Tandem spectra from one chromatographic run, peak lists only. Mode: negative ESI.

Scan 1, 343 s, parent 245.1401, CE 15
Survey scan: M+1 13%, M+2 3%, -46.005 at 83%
strong [>50%]: [119.0536, 136.9238, 152.9171, 153.1866, 165.0593, 171.0448, 174.0280, 175.0650, 180.9150, 228.8608]

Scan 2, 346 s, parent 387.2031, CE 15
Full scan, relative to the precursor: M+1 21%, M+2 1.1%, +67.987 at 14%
strong [>50%]: [387.2021]
medium [10-50%]: [96.9600, 124.0082, 201.1139, 247.8422, 254.8575, 260.8747, 321.0457, 343.0237, 369.1931]

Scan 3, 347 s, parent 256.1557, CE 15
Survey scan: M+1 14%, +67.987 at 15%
strong [>50%]: [122.0679, 134.0248, 164.0503]
medium [10-50%]: [116.9303, 118.9431, 119.0505, 122.0606, 167.1470, 212.0658, 212.0775]

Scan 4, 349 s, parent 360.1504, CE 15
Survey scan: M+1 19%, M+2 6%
strong [>50%]: [360.1497]
weak [<10%]: [79.9578, 89.9549, 106.9812, 124.0084, 214.0789, 252.8685, 304.1832, 317.1951, 346.2021]

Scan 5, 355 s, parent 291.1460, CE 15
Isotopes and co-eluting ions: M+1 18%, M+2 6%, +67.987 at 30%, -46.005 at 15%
strong [>50%]: [135.0457]
medium [10-50%]: [79.9585, 124.0081, 136.0500, 202.0936, 209.0651, 211.0455, 213.0545, 227.8494, 245.8614]

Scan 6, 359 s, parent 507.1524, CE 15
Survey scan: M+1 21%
strong [>50%]: [330.1758, 387.2031, 507.1512]
medium [10-50%]: [96.9599, 331.1781, 388.2090]
weak [<10%]: [79.9575, 195.1373, 352.1310, 363.1727]

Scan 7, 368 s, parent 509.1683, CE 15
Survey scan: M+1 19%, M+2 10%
strong [>50%]: [179.0253, 257.0842, 337.0318]
medium [10-50%]: [292.7559, 319.1385, 333.1692, 337.3033, 465.1982, 466.3204, 472.2021]

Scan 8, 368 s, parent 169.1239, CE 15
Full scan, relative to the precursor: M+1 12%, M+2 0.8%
strong [>50%]: [51.0576]

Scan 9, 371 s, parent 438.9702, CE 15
strong [>50%]: [361.1302]
medium [10-50%]: [67.0190, 202.9680, 221.1525, 271.2395, 316.0650, 327.6735, 332.2549, 341.9371, 362.1324]

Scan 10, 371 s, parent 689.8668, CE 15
strong [>50%]: [272.8115, 327.1094, 339.2019, 368.9912, 407.1359, 511.1578, 623.3223]
medium [10-50%]: [419.1063, 494.9055, 515.3000]

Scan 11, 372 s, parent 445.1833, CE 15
strong [>50%]: [254.0587]
medium [10-50%]: [210.0671, 211.0405, 253.0526, 255.0611, 269.0832, 270.0868]
weak [<10%]: [113.0231, 209.0610, 222.1871]

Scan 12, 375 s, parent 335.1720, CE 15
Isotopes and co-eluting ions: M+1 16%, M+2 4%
strong [>50%]: [164.0851]
medium [10-50%]: [81.9626, 133.0326, 136.0885, 147.0451, 179.1080, 198.1140, 225.1153, 252.1647, 257.0815]

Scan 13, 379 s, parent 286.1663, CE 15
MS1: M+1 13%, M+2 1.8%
strong [>50%]: [131.8972, 150.0184, 161.1002, 165.9887, 228.0447, 286.1667]
medium [10-50%]: [143.0921, 151.0401, 153.1288, 181.1570]

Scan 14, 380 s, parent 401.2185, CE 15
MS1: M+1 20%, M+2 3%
strong [>50%]: [401.2178]
medium [10-50%]: [96.9609, 113.0237, 221.1570, 229.0180, 241.1449, 250.0711, 315.0592, 359.1871]
weak [<10%]: [351.3340]

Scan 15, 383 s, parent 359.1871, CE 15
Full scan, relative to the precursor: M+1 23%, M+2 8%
strong [>50%]: [124.0073]
medium [10-50%]: [106.9812, 123.0435, 206.0300, 268.0367, 282.1107, 282.1184, 283.0608, 342.1405, 359.1851]

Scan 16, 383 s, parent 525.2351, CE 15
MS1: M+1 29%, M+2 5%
strong [>50%]: [269.0462, 273.0771]
medium [10-50%]: [270.0519, 345.1720, 525.2335]
weak [<10%]: [96.9606, 346.1750, 353.0346, 445.0796, 446.0767]

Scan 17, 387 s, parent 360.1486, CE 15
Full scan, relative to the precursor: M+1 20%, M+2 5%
strong [>50%]: [283.0617, 360.1498]
medium [10-50%]: [124.0086, 223.0409, 224.0480, 268.0374]
weak [<10%]: [195.0452, 239.0357, 284.0656, 342.1367]

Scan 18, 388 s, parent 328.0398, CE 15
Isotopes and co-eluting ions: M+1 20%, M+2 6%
strong [>50%]: [85.0291, 118.9429, 271.0244, 299.0221, 314.0431]
medium [10-50%]: [104.9270, 137.0262, 233.1119, 241.1323, 265.1776]

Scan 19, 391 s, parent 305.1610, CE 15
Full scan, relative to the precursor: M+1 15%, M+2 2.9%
strong [>50%]: [113.0218, 265.1598]
medium [10-50%]: [166.9975, 169.1230, 176.9310, 193.1339, 194.0930, 201.0433, 214.0660, 222.0735]

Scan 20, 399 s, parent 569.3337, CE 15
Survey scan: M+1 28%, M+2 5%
strong [>50%]: [407.2810, 569.3338]
medium [10-50%]: [408.2834]
weak [<10%]: [405.2646]

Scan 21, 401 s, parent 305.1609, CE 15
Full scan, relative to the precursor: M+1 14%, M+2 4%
strong [>50%]: [112.9866, 118.0290, 118.9433, 139.0401, 152.0821, 183.0804, 192.8930, 207.8556, 265.1570, 275.1284]

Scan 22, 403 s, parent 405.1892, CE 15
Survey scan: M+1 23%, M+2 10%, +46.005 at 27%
strong [>50%]: [327.0513]
medium [10-50%]: [195.0442, 211.0417, 222.0442, 227.0345, 283.0244]
weak [<10%]: [181.1600, 255.0239, 295.0245, 308.1262]

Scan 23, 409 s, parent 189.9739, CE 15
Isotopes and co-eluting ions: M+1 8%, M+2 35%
strong [>50%]: [71.0157, 160.2003]
medium [10-50%]: [70.9293, 78.9742, 128.0462, 144.9615]

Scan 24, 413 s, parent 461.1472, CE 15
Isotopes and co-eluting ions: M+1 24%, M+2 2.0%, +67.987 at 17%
strong [>50%]: [85.0304, 124.0078, 162.0313, 185.0647, 271.1321, 301.0816, 332.1186, 382.1649, 416.2159, 434.2287]

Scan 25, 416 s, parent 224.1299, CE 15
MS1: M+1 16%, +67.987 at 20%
strong [>50%]: [74.0262, 96.9601, 134.0234, 136.9212, 152.9219, 158.0409, 171.8747, 181.1628, 195.0695]
medium [10-50%]: [147.0824]

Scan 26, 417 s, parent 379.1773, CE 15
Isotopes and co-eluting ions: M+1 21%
strong [>50%]: [165.0023, 284.0333, 299.0572, 301.0189]
medium [10-50%]: [221.0446, 280.0976, 292.0970, 299.0520, 300.0581, 310.1042]

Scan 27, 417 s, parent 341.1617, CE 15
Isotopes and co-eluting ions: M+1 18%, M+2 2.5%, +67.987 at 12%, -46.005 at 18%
strong [>50%]: [79.9566, 118.9433, 124.0058, 136.0762, 193.1574, 207.1827, 219.1030, 264.0570, 304.2238, 336.9376]

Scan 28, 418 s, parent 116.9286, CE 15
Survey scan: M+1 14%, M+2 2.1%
strong [>50%]: [99.9260]
medium [10-50%]: [80.9848, 116.9285]
weak [<10%]: [83.0486, 83.9300]

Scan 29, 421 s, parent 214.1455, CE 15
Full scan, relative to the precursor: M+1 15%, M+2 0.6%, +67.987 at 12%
strong [>50%]: [79.9551, 199.8502]
medium [10-50%]: [137.1613, 142.9231]

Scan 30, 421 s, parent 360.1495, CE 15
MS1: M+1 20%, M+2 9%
strong [>50%]: [124.0078, 181.0515, 360.1505]
medium [10-50%]: [111.0450, 124.0119, 182.0587, 207.1376, 233.1191, 249.1158, 251.1307]

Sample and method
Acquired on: Waters SYNAPT G2-S
